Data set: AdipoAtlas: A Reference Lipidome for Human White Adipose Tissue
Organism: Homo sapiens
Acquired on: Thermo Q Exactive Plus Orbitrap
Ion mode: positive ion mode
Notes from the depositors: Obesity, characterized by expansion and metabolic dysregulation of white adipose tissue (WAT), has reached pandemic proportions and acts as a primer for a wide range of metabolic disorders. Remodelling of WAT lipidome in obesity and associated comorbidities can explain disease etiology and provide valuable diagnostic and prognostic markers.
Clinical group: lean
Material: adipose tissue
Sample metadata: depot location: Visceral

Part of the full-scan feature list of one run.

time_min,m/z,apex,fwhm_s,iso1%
1.17,211.144,7.7e5,8,-
1.17,199.133,7.3e5,14,-
1.17,184.105,6.7e5,13,-
1.17,209.074,6.2e5,8,-
1.17,209.117,6.1e5,13,-
1.17,213.112,5.9e5,13,-
1.17,241.143,5.4e5,5,-
1.18,251.185,3.0e6,9,14
1.18,153.091,1.1e6,13,-
1.18,221.074,1.1e6,11,-
1.18,233.078,7.9e5,12,-
1.18,193.122,7.7e5,13,-
1.18,251.164,5.7e5,16,-
1.19,149.071,2.1e6,9,-
1.19,123.081,2.1e6,15,-
1.19,209.154,1.5e6,15,-
1.19,214.084,8.4e5,5,-
1.19,107.086,6.5e5,16,-
1.19,207.138,6.2e5,19,-
1.19,101.060,5.6e5,11,-
1.20,216.085,5.6e6,53,-
1.20,173.107,5.3e6,9,13
1.20,183.102,4.5e6,13,-
1.20,391.011,4.0e6,8,18
1.20,141.000,3.3e6,22,-
1.20,227.164,2.9e6,10,-
1.20,118.065,2.4e6,90,-
1.20,211.133,2.1e6,4,14
1.20,167.107,2.0e6,14,-
1.20,155.107,1.6e6,13,-
1.20,225.148,1.1e6,11,-
1.20,225.160,8.6e5,10,-
1.20,229.144,8.1e5,11,-
1.20,121.101,7.5e5,23,-
1.20,143.107,7.3e5,11,-
1.20,123.117,7.2e5,17,-
1.20,127.112,6.4e5,11,-
1.20,211.097,6.3e5,11,-
1.20,214.095,6.2e5,13,-
1.20,215.128,5.4e5,12,-
1.21,109.102,1.4e6,12,-
1.21,256.208,1.2e6,9,-
1.21,181.122,8.6e5,17,-
1.21,125.096,8.3e5,12,-
1.21,235.154,5.7e5,11,-
1.21,223.133,5.4e5,4,-
1.21,169.122,1.0e6,22,-
1.21,309.227,6.5e5,10,-
1.21,209.115,5.7e5,10,-
1.22,388.242,6.8e5,13,-
1.23,128.107,5.5e5,10,-
1.24,291.236,2.0e6,10,-
1.24,198.149,6.0e5,8,-
1.25,230.175,6.4e5,20,-
1.26,149.060,1.4e6,10,-
1.26,214.084,8.1e5,6,-
1.26,209.163,5.6e5,8,-
1.27,121.065,1.3e6,10,-
1.27,163.133,6.4e5,9,-
1.27,200.128,2.6e6,11,13
1.27,211.054,1.9e6,9,-
1.28,216.196,2.0e6,9,13
1.28,145.122,1.5e6,9,-
1.28,200.165,6.2e5,16,-
1.29,252.217,2.1e6,9,-
1.29,213.149,9.3e5,19,-
1.29,214.095,7.9e5,19,-
1.29,238.178,7.6e5,10,-
1.29,214.085,6.7e5,6,-
1.30,187.065,2.1e6,11,-
1.30,179.027,1.6e6,11,-
1.30,195.138,1.0e6,24,-
1.30,151.112,1.0e6,26,-
1.30,498.804,5.5e5,12,56
1.31,171.149,1.7e6,10,12
1.31,326.085,8.8e5,9,-
1.33,244.191,3.5e6,10,19
1.33,226.180,3.3e6,9,15
1.33,219.174,2.2e6,15,20
1.33,328.017,9.6e5,8,-
1.33,247.051,8.5e5,11,-
1.33,266.173,7.5e5,10,-
1.33,139.112,7.3e5,26,-
1.33,227.065,5.6e5,10,-
1.33,146.980,3.6e6,10,-
1.33,306.243,1.1e6,15,25
1.33,289.248,6.9e5,9,-
1.36,236.162,1.1e6,12,14
1.36,206.076,8.3e5,9,15
1.36,219.149,6.2e5,10,-
1.37,194.067,2.7e6,11,-
1.37,278.190,1.6e6,17,24
1.37,116.053,1.4e6,11,-
1.37,205.074,9.3e5,8,-
1.37,214.084,7.7e5,7,-
1.38,471.073,2.5e6,8,24
1.40,164.040,2.4e6,9,-
1.40,267.001,1.7e6,20,11
1.40,264.232,1.3e6,17,19
1.40,133.101,5.6e5,26,-
1.40,214.180,4.4e6,13,12
1.40,239.128,1.0e6,3,-
1.40,277.128,7.0e5,13,19
1.42,197.154,5.8e5,21,-
1.44,239.085,1.1e6,11,-
1.44,246.243,6.5e5,12,-
1.48,163.075,1.8e6,14,13
1.50,239.128,1.6e6,13,-
1.51,441.788,1.4e6,15,15
1.51,214.084,6.8e5,12,-
1.52,251.162,1.0e6,10,-
1.52,294.861,5.6e5,13,-
1.53,219.095,1.3e6,12,-
1.53,175.148,8.1e5,18,16
1.53,442.290,6.3e5,17,-
1.54,193.159,1.5e6,18,17
1.55,308.028,3.1e6,22,15
1.55,211.169,1.5e6,21,-
1.55,261.110,6.7e5,13,21
1.57,214.084,6.6e5,12,-
1.59,239.164,7.9e5,23,-
1.60,299.121,1.8e6,13,-
1.65,229.199,3.5e6,17,8
1.65,304.263,5.8e5,24,25
1.68,146.980,4.4e6,55,-
1.68,273.254,2.8e6,17,17
1.68,266.152,1.6e6,17,13
1.68,245.128,1.3e6,13,-
1.68,141.066,1.2e6,13,8
1.68,271.063,1.1e6,13,-
1.68,200.237,5.5e5,17,15
1.70,390.221,5.5e5,17,23
1.75,235.190,1.6e6,11,15
1.77,103.956,1.3e6,71,-
1.77,252.217,6.8e5,11,17
1.79,355.213,8.1e5,15,24
1.79,137.046,5.7e5,16,-
1.83,158.154,7.9e5,588,-
1.91,225.196,2.1e6,11,14
1.91,100.076,5.8e6,13,-
1.91,167.013,1.1e6,171,-
1.92,125.986,1.6e6,67,4
1.92,105.954,5.6e5,45,-
1.93,149.023,3.6e6,17,9
1.93,223.096,2.3e6,16,14
1.93,197.165,6.7e5,10,15
1.95,177.055,4.7e6,15,11
1.95,226.123,2.7e6,13,19
1.95,240.051,5.9e5,13,-
2.00,255.156,2.0e6,12,13
2.01,384.772,8.4e5,30,15
2.01,278.233,5.9e5,11,-
2.02,216.085,4.3e6,4,-
2.03,233.175,4.6e6,12,13
2.03,278.204,2.8e6,13,-
2.04,214.084,7.5e5,16,-
2.05,285.079,1.9e6,13,-
2.05,287.147,1.3e6,19,-
2.05,299.183,1.1e6,13,-
2.05,612.307,8.8e5,15,35
2.06,322.259,3.3e6,13,15
2.06,287.076,5.8e5,12,-
2.07,249.206,3.0e6,11,14
2.08,329.005,5.2e6,15,-
2.08,251.000,7.5e5,15,-
2.08,249.185,7.1e5,19,-
2.08,372.066,6.4e5,15,15
2.11,331.002,1.5e6,15,11
2.12,327.008,5.3e6,16,11
2.12,119.086,1.2e6,5,-
2.12,330.008,5.4e5,13,-
2.17,343.295,1.3e6,11,21
2.17,339.154,7.8e5,13,-
2.18,365.277,5.7e5,10,22
2.20,286.201,8.4e5,12,15
2.20,214.084,7.8e5,7,-
2.21,311.185,6.0e5,15,21
2.23,217.162,6.6e5,18,16
2.25,135.080,9.1e5,7,-
2.28,274.274,1.9e6,13,17
2.28,116.053,1.0e6,6,8
2.28,172.170,9.7e5,11,12
2.28,214.095,7.9e5,96,-
2.28,214.084,6.6e5,12,-
2.28,170.056,5.9e5,14,-
2.28,214.085,5.7e5,4,-
2.29,100.076,5.7e6,13,-
2.29,361.173,8.5e5,16,20
2.30,119.086,4.9e6,8,-
2.30,135.080,1.1e6,3,-
2.30,251.122,9.6e5,13,-
2.33,146.980,3.5e6,4,-
2.33,102.092,2.6e6,46,-
2.35,118.065,2.1e6,9,-
2.37,135.080,1.3e6,4,-
2.38,146.980,3.4e6,5,-
2.38,237.185,1.0e6,35,-
2.41,438.197,6.6e5,13,14
2.42,125.986,1.6e6,117,-
2.42,453.167,1.3e6,15,28
2.42,368.034,6.9e5,17,-
2.43,437.193,2.3e6,14,-
2.43,281.138,1.8e6,15,15
2.43,462.276,1.0e6,15,-
2.43,120.089,5.7e5,3,-
2.44,135.080,1.4e6,7,12
2.44,116.053,1.3e6,12,10
2.47,118.065,2.2e6,5,-
2.47,214.084,7.5e5,11,-
2.49,227.200,1.6e6,15,18
2.49,256.227,8.5e5,18,21
2.52,315.123,1.2e6,15,21
2.53,149.060,2.4e6,15,9
2.54,312.159,1.6e6,18,-
2.54,332.149,9.4e5,15,21
2.57,425.316,1.0e6,11,-
2.58,100.076,5.6e6,4,-
2.59,245.111,1.6e6,11,-
2.59,288.290,1.5e6,28,19
2.62,100.076,5.2e6,3,-
2.62,118.065,2.0e6,8,-
2.64,219.174,8.8e5,21,17
2.65,146.980,3.8e6,26,-
2.66,135.117,1.1e6,16,-
2.66,214.084,7.7e5,12,-
2.67,153.127,1.1e6,15,11
2.67,100.076,5.0e6,4,-
2.71,102.092,2.4e6,49,-
2.71,209.190,2.0e6,15,-
2.73,379.130,1.1e6,17,25
2.74,358.201,4.5e6,14,22
2.74,191.179,2.0e6,19,-
2.74,386.232,6.5e5,13,31
2.74,214.085,6.3e5,14,-
2.74,363.156,5.6e5,16,26
2.83,214.084,8.5e5,4,-
2.86,100.076,5.1e6,4,-
2.87,118.065,2.1e6,28,-
2.87,253.180,2.0e6,13,18
2.88,214.084,7.4e5,10,-
2.91,311.126,7.2e5,13,-
2.92,461.251,6.3e5,13,-
2.95,146.980,3.9e6,36,-
2.96,376.306,5.8e5,16,26
2.98,250.129,1.3e6,12,13
2.99,214.084,7.2e5,8,-
2.99,278.248,6.5e5,13,19
3.03,325.201,1.3e6,13,-
3.06,100.076,5.6e6,12,-
3.09,141.000,3.1e6,161,-
3.10,277.180,1.2e6,14,-
3.11,214.084,8.3e5,12,-
3.18,100.076,5.4e6,9,-
3.18,327.078,1.4e6,12,20
3.23,214.084,6.4e5,7,-
3.25,288.253,1.1e6,12,-
3.25,266.150,1.3e6,12,14
3.26,310.235,6.3e5,11,-
3.29,100.076,5.4e6,3,-
3.31,291.195,6.8e5,9,21
3.41,237.185,7.7e5,15,17
3.41,214.095,7.5e5,36,-
3.44,244.227,1.8e6,11,-
3.47,322.238,3.1e6,11,-
3.47,277.180,2.5e6,12,19
3.47,249.185,1.6e6,16,-
3.47,203.107,1.1e6,11,15
3.47,161.096,1.1e6,13,14
3.50,323.241,6.8e5,12,12
3.53,214.084,8.2e5,17,-
3.56,305.303,1.6e6,13,13
3.57,233.211,1.4e6,11,17
3.58,305.168,1.2e6,11,-
3.58,452.322,8.2e5,13,22
3.58,411.258,7.9e5,12,19
3.58,214.084,7.0e5,6,-
3.58,218.129,7.0e5,11,-
3.59,163.075,3.6e6,13,12
3.59,436.296,9.2e5,11,30
3.60,360.180,9.1e5,14,-
3.61,343.154,2.3e6,15,23
3.61,388.212,6.9e5,10,-
3.63,119.086,8.4e5,15,-
3.63,214.084,7.1e5,6,-
3.68,284.222,7.4e5,11,-
3.68,371.327,5.6e5,12,-
3.72,214.084,7.1e5,11,-
3.75,309.206,1.7e6,13,23
3.76,155.047,3.0e6,11,5
3.76,312.230,2.5e6,11,15
3.80,516.259,5.9e5,11,30
3.80,301.216,5.5e5,14,23
3.82,200.201,5.7e6,11,12
3.82,146.980,3.8e6,32,-
3.82,437.374,5.6e5,10,30
3.83,440.358,9.4e5,17,30
3.84,247.227,2.1e6,18,17
3.85,396.332,1.1e6,17,-
3.85,455.284,7.2e5,11,27
3.85,528.411,6.5e5,15,29
3.87,308.279,1.5e6,17,-
3.87,264.253,8.1e5,17,20
3.87,214.084,7.6e5,13,-
3.89,323.222,2.9e6,11,21
3.89,291.253,1.1e6,18,21
3.89,484.384,7.6e5,17,32
3.89,352.306,1.1e6,18,22
3.89,286.238,7.0e5,12,-
3.90,289.216,1.3e6,11,-
3.90,313.143,7.3e5,11,26
3.94,102.092,2.7e6,60,-
3.95,345.204,6.5e5,10,24
3.95,305.211,2.9e6,10,20
3.96,287.277,2.0e6,12,-
3.98,268.263,2.9e6,13,19
3.99,269.247,1.5e6,12,-
4.02,499.310,6.9e5,12,26
4.03,296.258,6.3e5,16,-
4.04,574.042,1.8e6,20,-
4.04,223.096,1.2e6,5,-
4.06,209.081,1.1e6,5,-
4.06,251.200,8.4e5,10,17
4.07,206.089,3.8e6,3,-
4.07,146.980,3.7e6,6,-
4.08,603.058,1.3e6,18,98
4.08,763.492,3.0e6,17,72
4.08,808.020,9.8e5,17,27
4.08,253.143,8.1e5,9,-
4.08,786.508,8.0e5,13,-
4.08,660.918,6.2e5,17,-
4.08,545.360,6.2e5,13,-
4.08,726.455,6.2e5,19,-
4.08,654.931,5.4e5,16,-
4.09,573.708,2.1e6,21,-
4.09,214.084,9.2e5,11,-
4.09,618.068,6.9e5,17,-
4.10,259.190,1.5e6,10,-
4.10,279.232,6.0e5,18,-
4.11,559.032,3.0e6,21,88
4.11,515.006,2.1e6,21,88
4.11,786.007,1.3e6,18,-
4.12,741.479,3.9e6,18,87
4.12,530.350,1.1e6,22,-
4.12,764.495,9.6e5,15,-
4.12,617.734,9.2e5,3,-
4.12,616.390,8.6e5,20,75
4.12,704.442,7.7e5,20,42
4.13,697.453,5.3e6,20,67
4.13,653.426,5.2e6,20,28
4.13,719.466,4.1e6,21,87
4.13,609.400,3.8e6,20,-
4.13,529.682,3.5e6,20,13
4.13,544.357,3.1e6,22,84
4.13,631.915,2.9e6,20,41
4.13,121.029,2.1e6,4,-
4.13,588.382,1.6e6,20,94
4.13,660.416,1.2e6,16,-
4.13,807.518,1.0e6,15,-
4.13,594.377,9.0e5,20,23
4.13,682.429,8.7e5,18,74
4.13,829.531,5.5e5,12,42
4.14,223.096,1.7e6,10,-
4.14,785.505,1.5e6,21,-
4.14,500.331,1.5e6,23,88
4.14,279.166,1.2e6,8,-
4.14,279.151,1.2e6,5,-
4.14,748.468,5.8e5,13,33
4.14,675.440,5.3e6,21,66
4.14,572.364,1.0e6,15,-
4.15,653.928,3.4e6,20,-
4.15,530.016,2.8e6,20,8
4.15,609.902,2.2e6,22,45
4.15,190.050,2.2e6,10,-
4.15,574.377,1.2e6,19,-
4.15,808.521,5.8e5,8,-
4.15,704.944,5.6e5,20,-
4.16,565.876,1.4e6,22,-
4.17,118.065,2.2e6,65,-
4.17,214.085,9.0e5,10,-
4.17,319.113,6.2e5,13,-
4.17,207.090,5.7e5,10,-
4.18,121.029,2.1e6,4,13
4.18,587.889,1.8e6,22,13
4.18,265.143,8.5e5,11,18
4.19,631.413,4.1e6,22,-
4.19,141.000,3.1e6,6,-
4.19,167.034,1.4e6,11,-
4.19,638.403,8.7e5,19,68
4.19,676.944,5.5e5,17,-
4.20,146.980,3.7e6,4,-
4.20,273.185,2.5e6,12,20
4.20,572.866,5.5e5,18,35
4.20,226.216,5.5e5,10,-
4.21,587.387,2.9e6,20,-
4.21,118.065,2.2e6,4,-
4.21,214.095,9.1e5,16,-
4.21,330.264,8.0e5,11,23
4.21,550.351,7.2e5,19,-
4.21,382.370,6.5e5,13,-
4.21,579.293,2.7e6,9,38
